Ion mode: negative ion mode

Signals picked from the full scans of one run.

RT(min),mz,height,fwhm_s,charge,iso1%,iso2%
15.93,190.883,1.3e1,8,-,-,-
15.93,236.865,9.8e0,26,-,-,-
15.95,274.784,1.1e1,7,-,-,-
15.95,244.815,1.0e1,8,-,-,-
15.95,501.113,1.0e1,27,-,-,-
15.95,1002.247,1.0e1,7,-,-,-
15.97,144.885,3.1e1,14,-,-,-
15.97,216.845,2.1e1,8,-,-,-
15.97,237.859,1.6e1,7,-,-,-
15.97,239.865,1.5e1,6,-,-,-
15.97,383.711,1.1e1,10,-,-,-
15.97,148.894,1.1e1,14,-,-,-
15.97,790.191,9.1e0,10,-,-,-
15.99,159.888,3.4e1,19,-,-,-
15.99,260.816,1.5e1,5,-,-,-
15.99,243.810,9.3e0,6,-,-,-
16.02,262.813,2.0e1,21,-,-,-
16.02,789.185,1.5e1,4,-,-,-
16.05,126.900,1.3e1,14,-,-,-
16.05,123.894,5.1e0,11,-,-,-
16.07,116.187,1.9e1,20,-,-,-
16.07,256.810,1.0e1,8,-,-,-
16.09,216.848,2.5e1,10,-,-,-
16.09,242.813,8.1e0,11,-,-,-
16.10,118.922,3.5e1,35,-,-,-
16.10,485.261,3.0e1,11,-,-,-
16.10,325.170,2.6e1,10,-,-,-
16.10,433.319,1.6e1,8,-,-,-
16.12,218.819,3.0e1,17,-,-,-
16.12,102.931,2.1e1,32,-,-,-
16.12,132.921,1.6e1,12,-,-,-
16.12,239.861,1.4e1,9,-,-,-
16.12,805.190,1.3e1,20,-,-,-
16.12,268.774,1.0e1,8,-,-,-
16.12,320.761,6.2e0,12,-,-,-
16.14,116.183,1.6e1,13,-,-,-
16.16,169.980,1.6e1,22,-,-,-
16.16,338.759,1.2e1,6,-,-,-
16.16,259.806,1.2e1,7,-,-,-
16.17,136.887,2.2e1,39,-,-,-
16.17,299.769,1.2e1,5,-,-,-
16.17,171.867,6.1e0,9,-,-,-
16.19,134.891,3.8e1,28,-,-,-
16.19,182.983,2.4e1,19,-,-,-
16.19,161.889,2.1e1,6,-,-,-
16.19,667.480,1.4e1,9,-,-,-
16.21,158.887,2.6e1,6,-,-,-
16.21,184.862,2.3e1,8,-,-,-
16.21,132.917,1.4e1,4,-,-,-
16.21,180.936,7.1e0,4,-,-,-
16.21,218.976,6.4e0,11,-,-,-
16.22,201.849,3.3e1,31,-,-,-
16.22,178.837,2.7e1,28,-,-,-
16.22,144.882,2.2e1,13,-,-,-
16.27,425.350,1.9e1,11,-,-,-
16.27,176.844,1.6e1,12,-,-,-
16.27,805.582,1.2e1,10,-,-,-
16.27,692.506,9.9e0,8,-,-,-
16.29,262.810,7.1e0,6,-,-,-
16.31,169.870,2.0e1,15,-,-,-
16.33,216.845,2.5e1,8,-,-,-
16.34,384.701,2.4e1,9,-,-,-
16.34,176.839,1.8e1,13,-,-,-
16.34,637.127,1.6e1,26,-,-,-
16.34,143.890,1.2e1,6,-,-,-
16.34,185.857,1.1e1,14,-,-,-
16.34,197.851,1.1e1,7,-,-,-
16.36,162.890,2.1e1,9,-,-,-
16.36,130.986,1.0e1,26,-,-,-
16.36,242.862,9.7e0,10,-,-,-
16.38,244.805,9.1e0,9,-,-,-
16.38,302.780,7.1e0,10,-,-,-
16.39,714.156,2.7e1,31,-,-,-
16.39,202.855,2.0e1,9,-,-,-
16.39,126.901,1.8e1,28,-,-,-
16.39,142.884,1.6e1,14,-,-,-
16.39,425.084,1.6e1,10,-,-,-
16.39,158.885,1.5e1,13,-,-,-
16.39,316.763,7.1e0,8,-,-,-
16.41,325.175,3.6e1,24,-,-,-
16.41,236.816,1.8e1,4,-,-,-
16.41,381.697,8.1e0,7,-,-,-
16.41,117.015,4.1e0,10,-,-,-
16.43,927.220,1.8e1,12,-,-,-
16.43,385.700,1.2e1,12,-,-,-
16.43,763.542,7.7e0,8,-,-,-
16.43,340.749,7.1e0,9,-,-,-
16.44,128.029,4.8e0,8,-,-,-
16.46,144.920,2.0e1,18,-,-,-
16.46,179.010,8.1e0,7,-,-,-
16.48,222.835,1.6e1,10,-,-,-
16.48,243.809,1.2e1,8,-,-,-
16.48,135.894,9.1e0,7,-,-,-
16.50,159.889,2.1e1,19,-,-,-
16.50,161.889,2.0e1,8,-,-,-
16.50,805.601,1.5e1,16,-,-,-
16.50,164.894,1.4e1,12,-,-,-
16.50,807.605,9.1e0,9,-,-,-
16.50,696.513,5.1e0,7,-,-,-
16.51,669.435,3.5e1,5,-,-,-
